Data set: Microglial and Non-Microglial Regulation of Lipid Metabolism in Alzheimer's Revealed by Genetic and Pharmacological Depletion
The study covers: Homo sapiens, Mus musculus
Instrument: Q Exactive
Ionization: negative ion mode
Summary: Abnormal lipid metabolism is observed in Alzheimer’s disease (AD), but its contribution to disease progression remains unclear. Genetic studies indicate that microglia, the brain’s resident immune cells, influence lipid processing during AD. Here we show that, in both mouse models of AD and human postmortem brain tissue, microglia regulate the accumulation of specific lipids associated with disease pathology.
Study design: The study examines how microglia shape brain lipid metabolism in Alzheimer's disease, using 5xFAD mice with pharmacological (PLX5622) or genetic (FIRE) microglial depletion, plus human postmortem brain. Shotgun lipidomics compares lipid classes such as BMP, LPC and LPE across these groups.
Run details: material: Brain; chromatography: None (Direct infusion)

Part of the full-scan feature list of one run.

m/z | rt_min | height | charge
801.481 | 2.00 | 2.7e4 | -
819.571 | 2.00 | 2.5e4 | -
814.514 | 2.00 | 2.5e4 | -
823.540 | 2.02 | 1.6e4 | -
906.592 | 2.04 | 1.6e4 | -
920.842 | 2.05 | 8.7e4 | -
804.934 | 2.05 | 8.6e4 | -
742.936 | 2.05 | 8.1e4 | -
692.939 | 2.05 | 7.7e4 | -
627.376 | 2.05 | 6.9e4 | -
992.919 | 2.05 | 6.5e4 | -
770.932 | 2.05 | 6.3e4 | -
813.537 | 2.05 | 5.3e4 | -
839.636 | 2.05 | 4.7e4 | -
741.500 | 2.05 | 3.9e4 | -
886.439 | 2.05 | 3.5e4 | -
829.531 | 2.05 | 3.4e4 | -
878.428 | 2.05 | 2.9e4 | -
879.521 | 2.05 | 2.6e4 | -
581.291 | 2.05 | 2.4e4 | -
911.464 | 2.05 | 2.3e4 | -
870.618 | 2.05 | 2.2e4 | -
900.482 | 2.05 | 2.1e4 | -
805.592 | 2.06 | 1.7e4 | -
824.472 | 2.06 | 1.2e4 | -
824.351 | 2.07 | 2.6e4 | -
920.588 | 2.07 | 1.8e4 | -
844.483 | 2.07 | 1.4e4 | -
721.500 | 2.07 | 1.2e4 | -
880.425 | 2.08 | 2.5e4 | -
659.517 | 2.08 | 2.0e4 | -
845.543 | 2.08 | 2.0e4 | -
809.562 | 2.08 | 1.7e4 | -
851.609 | 2.08 | 1.6e4 | -
820.639 | 2.08 | 1.3e4 | -
865.497 | 2.11 | 6.6e4 | -
781.557 | 2.11 | 3.7e4 | -
826.348 | 2.11 | 2.8e4 | -
910.548 | 2.11 | 2.7e4 | -
870.925 | 2.12 | 1.0e5 | -
